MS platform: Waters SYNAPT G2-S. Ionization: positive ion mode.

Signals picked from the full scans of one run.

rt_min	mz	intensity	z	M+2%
14.38	325.214	3.0e2	-	-
14.38	903.732	2.6e2	-	-
14.38	813.623	2.5e2	-	-
14.38	183.193	2.3e2	-	-
14.38	761.591	5.3e2	-	-
14.38	686.557	4.4e2	-	-
14.38	672.523	3.8e2	-	-
14.38	999.721	3.6e2	-	-
14.38	798.643	3.0e2	-	-
14.38	751.429	2.9e2	-	-
14.38	883.710	2.8e2	-	-
14.38	98.961	2.7e2	-	-
14.38	984.727	2.4e2	-	-
14.39	772.616	5.6e2	-	-
14.39	943.719	5.3e2	-	-
14.39	290.088	5.2e2	-	-
14.39	927.687	4.8e2	-	-
14.39	953.725	4.6e2	-	-
14.39	813.609	3.5e2	-	-
14.39	843.608	3.4e2	-	-
14.39	973.701	3.4e2	-	-
14.39	443.335	2.9e2	-	-
14.39	844.599	2.8e2	-	-
14.39	812.614	2.4e2	-	-
14.39	604.537	2.5e2	-	-
14.39	939.693	4.8e2	-	-
14.39	781.672	3.8e2	-	-
14.39	496.421	3.5e2	-	-
14.39	469.330	3.3e2	-	-
14.39	522.597	2.4e2	-	-
14.39	271.282	2.4e2	-	-
14.39	656.535	2.4e2	-	-
14.40	400.376	5.2e2	-	-
14.40	930.720	3.4e2	-	-
14.40	853.655	2.7e2	-	-
14.40	957.742	2.4e2	-	-
14.40	813.599	5.0e2	-	-
14.40	717.557	4.6e2	-	-
14.40	884.709	3.9e2	-	-
14.40	951.738	3.0e2	-	-
